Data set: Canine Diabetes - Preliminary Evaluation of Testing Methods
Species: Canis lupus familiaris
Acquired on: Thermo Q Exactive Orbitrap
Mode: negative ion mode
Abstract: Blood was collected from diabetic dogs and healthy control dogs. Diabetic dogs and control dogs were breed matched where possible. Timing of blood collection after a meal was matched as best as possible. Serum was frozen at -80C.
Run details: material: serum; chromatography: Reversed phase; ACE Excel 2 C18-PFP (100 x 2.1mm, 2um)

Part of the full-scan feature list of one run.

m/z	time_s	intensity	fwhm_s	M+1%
279.102	432	1.5e5	3	-
278.070	433	7.3e4	5	-
124.052	433	7.1e4	106	-
189.077	433	4.5e4	6	-
285.005	434	2.8e5	3	-
141.056	434	1.5e5	3	-
219.087	434	1.5e5	3	-
92.025	434	1.5e5	11	-
261.007	434	1.5e5	4	-
274.976	434	8.2e4	3	-
157.051	434	6.7e4	3	-
328.995	434	5.8e4	3	-
346.975	434	5.2e4	3	-
137.024	434	4.9e4	3	-
175.025	434	4.8e4	4	-
137.060	434	4.6e4	3	-
352.993	434	4.0e4	3	-
154.899	434	3.9e4	65	-
249.080	434	3.5e4	7	-
232.915	435	6.8e4	65	-
193.035	435	5.4e4	4	-
144.067	435	4.6e4	4	-
123.902	436	1.9e5	16	-
248.096	436	1.4e5	4	-
175.959	436	1.2e5	77	-
232.976	436	8.7e4	5	-
114.936	436	7.8e4	16	-
215.997	436	6.4e4	4	-
107.036	436	4.5e4	115	-
182.921	436	4.0e4	12	-
320.886	436	3.1e4	58	-
136.863	437	3.4e5	15	-
230.997	437	2.8e5	4	-
171.012	437	6.4e4	4	-
153.019	437	5.1e4	4	-
180.924	437	5.1e4	15	-
223.798	437	4.3e4	7	-
138.860	437	4.1e4	12	-
116.934	437	4.0e4	14	-
125.900	438	1.2e5	15	-
245.103	438	4.7e4	5	-
280.086	438	3.0e4	4	-
99.045	439	2.1e5	2	-
327.029	439	1.7e5	5	12
143.035	439	1.1e5	4	11
187.061	439	1.0e5	4	-
143.071	439	9.6e4	3	-
209.049	439	6.0e4	3	-
167.033	439	3.3e4	5	-
102.949	439	4.2e4	78	-
128.035	440	7.0e4	96	-
92.007	441	1.4e5	7	-
93.034	442	1.6e5	6	8
284.968	442	8.5e4	6	-
368.972	442	7.1e4	4	-
79.956	442	5.0e4	7	-
257.969	442	4.7e4	7	-
232.946	442	4.0e4	6	-
240.979	443	3.0e5	6	8
212.002	443	1.6e5	5	-
302.949	443	1.1e5	6	-
277.002	443	1.0e5	3	-
230.949	443	9.0e4	6	-
125.025	443	8.8e4	3	-
308.966	443	8.5e4	7	-
164.072	443	6.2e4	5	-
227.997	443	4.3e4	3	-
370.937	443	3.3e4	5	-
92.025	444	1.3e5	31	-
140.047	444	7.9e4	93	-
216.088	444	3.9e4	4	-
211.061	444	2.1e5	3	10
109.041	444	1.8e5	98	-
230.997	445	1.9e5	3	-
164.836	445	1.6e5	34	-
241.085	445	1.5e5	4	-
365.135	445	1.5e5	3	23
306.005	445	1.4e5	3	-
164.947	445	1.3e5	3	-
291.018	445	7.2e4	3	-
113.061	445	4.1e4	8	-
172.831	445	4.0e4	14	-
224.013	445	3.3e4	3	-
259.013	446	1.7e5	6	10
110.025	446	1.1e5	18	-
187.014	446	1.0e5	6	-
190.054	446	9.7e4	4	-
186.077	446	8.0e4	6	-
265.030	446	7.0e4	5	-
115.076	446	4.7e4	5	-
327.001	446	4.3e4	6	-
242.013	446	3.5e4	4	-
189.011	446	3.3e4	5	-
168.836	446	3.3e4	19	-
285.005	447	5.0e4	5	-
151.040	448	3.5e5	4	-
247.028	448	2.1e5	6	-
172.098	448	6.8e4	4	-
199.060	448	3.5e4	5	-
204.030	449	1.9e5	3	-
239.009	449	1.6e5	3	-
311.009	449	1.5e5	3	-
230.103	449	8.3e4	3	-
299.071	449	7.3e4	3	-
167.038	449	7.2e4	4	-
202.108	450	2.9e5	4	-
195.033	450	5.8e4	4	-
372.901	450	3.0e4	46	-
310.931	450	8.0e4	65	-
155.035	450	4.9e4	5	-
216.066	451	4.3e5	3	13
190.928	451	3.6e5	79	-
262.072	451	2.6e5	3	14
295.091	451	1.4e5	4	-
304.914	451	9.7e4	58	-
178.949	451	8.2e4	61	-
208.062	452	3.2e5	3	-
146.939	452	2.6e5	79	-
158.979	452	1.4e5	77	-
275.115	452	1.1e5	3	-
302.962	452	1.0e5	3	-
423.086	452	6.8e4	3	-
101.061	452	3.8e4	5	-
252.979	452	3.7e4	3	-
261.007	453	2.8e5	3	-
166.924	453	1.5e5	66	-
170.944	453	4.9e4	66	-
128.960	453	3.6e4	74	-
316.947	453	3.2e4	58	-
282.989	453	3.1e4	3	-
242.943	454	4.0e5	77	-
157.051	454	3.0e5	3	-
172.098	454	1.2e5	2	-
297.913	454	9.1e4	3	-
241.036	454	8.7e4	3	-
173.048	454	7.7e4	6	-
242.043	454	7.4e4	3	-
180.900	454	7.0e4	76	-
130.066	454	6.7e4	7	-
170.871	454	6.6e4	12	-
169.051	454	6.4e4	4	-
258.915	454	5.1e4	65	-
170.833	454	4.9e4	20	-
172.868	454	4.5e4	6	-
136.910	454	3.6e4	75	-
158.847	454	3.5e4	14	-
126.881	454	3.5e4	11	-
226.928	454	3.4e4	74	-
128.878	454	3.2e4	4	-
144.046	455	3.7e5	3	-
152.979	455	1.7e5	190	-
248.960	455	1.2e5	70	-
106.041	456	2.9e5	127	-
245.012	456	8.4e4	4	-
256.029	456	7.0e4	3	-
187.098	456	5.4e4	7	-
120.057	456	4.6e4	107	-
170.082	456	4.2e5	3	-
248.096	456	3.6e5	3	-
311.075	456	3.1e5	3	-
295.091	456	2.7e5	3	-
188.093	456	2.6e5	3	-
245.103	456	2.0e5	3	-
152.047	456	1.9e5	80	-
247.039	456	9.9e4	4	-
164.047	456	8.3e4	66	-
210.077	456	7.4e4	3	-
229.061	456	6.3e4	6	-
251.067	456	6.0e4	3	-
285.062	456	5.3e4	7	-
121.041	456	4.8e4	91	-
163.063	456	4.7e4	66	-
156.066	456	3.9e4	6	-
229.072	456	3.4e4	5	-
186.078	456	3.2e4	5	-
133.014	457	4.3e5	4	-
251.018	457	3.9e5	3	17
165.019	457	3.8e5	4	-
243.992	457	3.3e5	3	-
201.067	457	2.7e5	3	-
249.007	457	2.6e5	3	-
132.995	457	2.5e5	4	-
655.226	457	1.9e5	3	-
219.078	457	1.8e5	3	-
80.974	457	1.6e5	156	-
348.130	457	1.4e5	4	-
494.144	457	1.3e5	2	-
301.060	457	1.2e5	3	-
74.024	457	1.1e5	4	-
225.063	457	9.3e4	5	-
217.062	457	9.0e4	4	-
247.071	457	8.5e4	4	-
188.987	457	8.2e4	4	-
323.042	457	7.8e4	3	-
336.060	457	7.5e4	4	-
210.972	457	7.4e4	4	-
179.057	457	7.3e4	77	-
201.077	457	6.7e4	4	-
215.092	457	6.4e4	4	-
82.954	457	6.0e4	4	-
